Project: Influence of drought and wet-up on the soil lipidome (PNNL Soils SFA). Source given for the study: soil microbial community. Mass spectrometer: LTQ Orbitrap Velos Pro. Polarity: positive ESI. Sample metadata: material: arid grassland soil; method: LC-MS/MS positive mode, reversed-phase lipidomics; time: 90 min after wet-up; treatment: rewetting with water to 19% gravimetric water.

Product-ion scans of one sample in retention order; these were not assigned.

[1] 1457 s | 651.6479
mass/charge | 141.1588 | 148.0043 | 160.9025 | 252.2677 | 262.2515 | 264.2669 | 265.2512 | 282.2780 | 298.2755 | 300.2886 | 301.2886 | 339.3485 | 359.3516 | 474.3736 | 519.7167 | 626.8835 | 633.6013 | 634.6168
I | 19 | 20 | 19 | 24 | 21 | 77 | 27 | 100 | 42 | 68 | 24 | 19 | 19 | 20 | 24 | 18 | 59 | 42

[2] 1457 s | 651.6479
mass/charge | 264.2464 | 265.2990 | 282.2740 | 298.3423 | 300.2205 | 352.3472 | 370.4043 | 371.3983 | 412.4196 | 593.6508 | 604.7943 | 606.7154 | 615.6390 | 616.7219 | 623.6534 | 632.7553 | 633.7296 | 634.7233
I | 20 | 8 | 32 | 3 | 11 | 4 | 10 | 3 | 7 | 29 | 3 | 2 | 6 | 15 | 5 | 11 | 56 | 100

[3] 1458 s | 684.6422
mass/charge | 95.0851 | 252.2686 | 262.2525 | 263.2556 | 264.2687 | 265.2530 | 280.2630 | 281.2664 | 282.2789 | 298.2738 | 299.2770 | 300.2894 | 318.2998 | 366.3727 | 630.6154 | 648.6257 | 666.6347 | 684.6501
I | 4 | 8 | 14 | 16 | 34 | 15 | 16 | 18 | 62 | 9 | 11 | 47 | 14 | 6 | 13 | 60 | 100 | 9

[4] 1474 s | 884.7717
mass/charge | 299.1765 | 317.2802 | 340.2546 | 352.2533 | 370.2032 | 386.3763 | 586.5295 | 587.6342 | 589.5184 | 591.5046 | 597.6047 | 614.5701 | 638.4180 | 848.7830 | 866.7722 | 867.7650
I | 6 | 4 | 27 | 6 | 32 | 3 | 3 | 3 | 4 | 3 | 2 | 5 | 3 | 14 | 100 | 8

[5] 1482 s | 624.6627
mass/charge | 267.2615 | 268.2749 | 269.2645 | 296.3422 | 300.3463 | 323.3705 | 324.3526 | 325.3729 | 328.3757 | 352.4288 | 356.4222 | 357.4331 | 368.4017 | 588.7073 | 606.7404 | 607.7447
I | 16 | 15 | 4 | 8 | 33 | 19 | 29 | 8 | 3 | 3 | 40 | 4 | 3 | 8 | 100 | 4

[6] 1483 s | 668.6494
mass/charge | 263.2551 | 264.2682 | 265.2701 | 266.2567 | 280.2625 | 281.2664 | 282.2790 | 283.2819 | 284.2844 | 298.2734 | 299.2765 | 300.2893 | 301.2924 | 302.2953 | 632.6243 | 649.6286 | 650.6346 | 668.6429
I | 3 | 8 | 9 | 4 | 3 | 4 | 13 | 16 | 4 | 3 | 5 | 9 | 11 | 3 | 7 | 5 | 42 | 100

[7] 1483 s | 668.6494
mass/charge | 264.2700 | 265.2567 | 266.2474 | 282.2866 | 283.2859 | 284.2714 | 300.2932 | 301.2777 | 384.3978 | 385.4183 | 426.4682 | 427.4390 | 619.7419 | 620.7509 | 631.6951 | 632.7178 | 649.7297 | 650.7189
I | 6 | 8 | 3 | 17 | 15 | 3 | 9 | 8 | 4 | 7 | 3 | 5 | 4 | 2 | 17 | 13 | 68 | 100

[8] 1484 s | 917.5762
mass/charge | 480.2503 | 503.2434 | 520.2463 | 521.2541 | 547.2331 | 552.2723 | 565.2437 | 579.2587 | 580.2668 | 606.2466 | 607.2542 | 639.2801 | 799.5511 | 843.5403 | 857.5549 | 858.5638 | 885.5505 | 917.5768
I | 6 | 21 | 4 | 16 | 8 | 30 | 54 | 100 | 17 | 19 | 50 | 89 | 16 | 6 | 3 | 6 | 27 | 14

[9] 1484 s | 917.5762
mass/charge | 579.4272 | 607.3524 | 639.3214 | 640.1570 | 799.6572 | 885.6160 | 886.3884 | 898.9905 | 899.9081
I | 2 | 6 | 66 | 3 | 3 | 100 | 4 | 3 | 13

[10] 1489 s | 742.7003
mass/charge | 441.5205 | 442.4969 | 468.5145 | 475.4488 | 476.4434 | 486.4688 | 679.9136 | 681.7836 | 682.7463 | 684.7589 | 686.5902 | 706.7374 | 707.7507 | 710.7884 | 714.8035 | 723.7971 | 724.7462 | 725.7485
I | 5 | 4 | 3 | 4 | 3 | 5 | 4 | 3 | 5 | 15 | 5 | 9 | 3 | 3 | 6 | 35 | 100 | 25

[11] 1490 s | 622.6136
mass/charge | 267.2528 | 284.2672 | 295.2795 | 300.3102 | 312.3286 | 323.3341 | 324.3199 | 338.3805 | 356.4400 | 408.3765 | 593.6313 | 594.7241 | 604.6795 | 605.5576
I | 73 | 2 | 5 | 9 | 11 | 100 | 2 | 3 | 11 | 4 | 3 | 5 | 69 | 4

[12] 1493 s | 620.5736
mass/charge | 149.0272 | 163.1448 | 189.1695 | 203.0485 | 217.1856 | 231.2067 | 265.2972 | 266.2252 | 284.3238 | 321.2504 | 340.3300 | 354.4110 | 385.3704 | 409.4337 | 585.5849 | 592.6424 | 602.5916 | 603.5613
I | 9 | 9 | 8 | 11 | 8 | 7 | 11 | 12 | 10 | 11 | 7 | 10 | 7 | 7 | 9 | 100 | 86 | 59

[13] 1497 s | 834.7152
mass/charge | 545.5157 | 547.5398 | 563.5419 | 569.5558 | 798.8791 | 799.8027 | 816.8749 | 817.7459
I | 4 | 6 | 14 | 5 | 6 | 8 | 100 | 20

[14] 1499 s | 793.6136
mass/charge | 197.0818 | 355.2027 | 366.3618 | 425.3464 | 527.5047 | 541.6809 | 609.6226 | 669.6283 | 697.6340 | 711.6617 | 729.6987 | 737.6648 | 743.7001 | 757.7650 | 761.6744 | 762.6480 | 775.7574 | 776.7459
I | 8 | 10 | 6 | 3 | 5 | 3 | 5 | 5 | 3 | 4 | 3 | 4 | 10 | 6 | 17 | 3 | 100 | 5

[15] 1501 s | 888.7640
mass/charge | 538.1982 | 568.4793 | 569.5022 | 589.5317 | 591.5356 | 592.4835 | 593.5068 | 595.5778 | 609.3896 | 610.2777 | 830.9053 | 842.7382 | 852.7391 | 853.7584 | 856.7894 | 860.6678 | 870.7493 | 871.7372
I | 3 | 7 | 7 | 5 | 5 | 5 | 6 | 3 | 6 | 15 | 4 | 4 | 8 | 10 | 3 | 3 | 100 | 34

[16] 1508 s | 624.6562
mass/charge | 97.1007 | 111.1164 | 256.2630 | 266.2837 | 284.2943 | 296.3303 | 300.3253 | 301.3282 | 302.3049 | 312.3253 | 328.3567 | 340.3566 | 356.3880 | 357.3909 | 368.3878 | 588.6039 | 606.6157 | 624.6639
I | 2 | 1 | 1 | 3 | 7 | 1 | 24 | 1 | 1 | 2 | 1 | 4 | 22 | 1 | 2 | 2 | 28 | 100

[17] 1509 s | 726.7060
mass/charge | 668.7540 | 670.6453 | 689.6683 | 690.7258 | 707.7038 | 708.6998 | 709.5883 | 726.6972
I | 12 | 3 | 4 | 6 | 43 | 100 | 12 | 55

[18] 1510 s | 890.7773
mass/charge | 260.2388 | 573.5762 | 575.6442 | 593.4724 | 594.4433 | 595.4985 | 596.4770 | 597.4926 | 598.5727 | 599.5872 | 601.5824 | 612.3560 | 749.6877 | 762.7330 | 854.9556 | 855.7562 | 872.8268 | 873.7487
I | 3 | 7 | 6 | 9 | 10 | 18 | 26 | 36 | 11 | 12 | 4 | 8 | 4 | 6 | 11 | 42 | 100 | 99

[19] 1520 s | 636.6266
mass/charge | 326.3664 | 618.6567
I | 21 | 100

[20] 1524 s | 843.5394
mass/charge | 503.2536 | 565.2802 | 565.9014 | 577.4405 | 824.8112 | 825.7953
I | 6 | 100 | 3 | 6 | 2 | 13

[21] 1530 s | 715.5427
mass/charge | 187.0494 | 225.0563 | 227.0688 | 523.4135 | 529.5767 | 541.6149 | 565.5416 | 577.4670 | 579.5598 | 591.5009 | 605.5902 | 633.5670 | 659.6077 | 678.7801 | 679.7535 | 696.7855 | 697.7286 | 698.5177
I | 4 | 4 | 7 | 4 | 8 | 7 | 3 | 3 | 3 | 4 | 3 | 4 | 6 | 6 | 5 | 100 | 75 | 3

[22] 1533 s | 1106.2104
mass/charge | 296.3301 | 297.3336 | 552.6067 | 553.6100 | 554.6131
I | 3 | 2 | 47 | 100 | 47

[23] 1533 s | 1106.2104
mass/charge | 552.7018 | 553.6536 | 554.6042
I | 51 | 100 | 51

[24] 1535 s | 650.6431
mass/charge | 95.0850 | 97.1006 | 109.1009 | 266.2837 | 284.2944 | 295.2989 | 298.2734 | 322.3460 | 323.3303 | 340.3566 | 351.3607 | 384.3827 | 632.6321 | 650.6382
I | 4 | 2 | 3 | 8 | 13 | 30 | 2 | 10 | 32 | 100 | 3 | 5 | 15 | 68

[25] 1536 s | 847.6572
mass/charge | 543.4643 | 581.4783 | 593.4847 | 621.5381 | 635.5385 | 647.6548 | 689.5710 | 691.6256 | 811.8845 | 819.7501 | 829.1151 | 829.8782 | 830.8427
I | 2 | 6 | 2 | 3 | 5 | 2 | 11 | 2 | 8 | 4 | 19 | 100 | 5

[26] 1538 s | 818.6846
mass/charge | 782.8937 | 786.8396 | 800.8379 | 801.6315
I | 2 | 21 | 100 | 4

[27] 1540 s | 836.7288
mass/charge | 537.4805 | 543.4836 | 545.5208 | 547.6072 | 549.5093 | 563.5395 | 565.5569 | 569.5161 | 571.5240 | 573.5306 | 577.5505 | 591.7167 | 800.7656 | 801.8301 | 804.7903 | 808.7871 | 818.7755 | 819.7713
I | 3 | 5 | 8 | 4 | 20 | 23 | 14 | 12 | 25 | 3 | 3 | 2 | 6 | 15 | 2 | 3 | 100 | 51

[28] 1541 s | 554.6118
mass/charge | 535.8150 | 536.7842
I | 100 | 13

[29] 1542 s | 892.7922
mass/charge | 575.5660 | 594.5499 | 595.5717 | 596.5733 | 597.5687 | 598.5849 | 599.6071 | 600.5540 | 601.5845 | 856.9681 | 857.8336 | 874.8493 | 875.8006
I | 4 | 6 | 13 | 24 | 32 | 12 | 13 | 4 | 6 | 4 | 12 | 28 | 100

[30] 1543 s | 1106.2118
mass/charge | 296.3297 | 297.3337 | 552.6066 | 553.6098 | 554.6129
I | 3 | 2 | 53 | 100 | 55
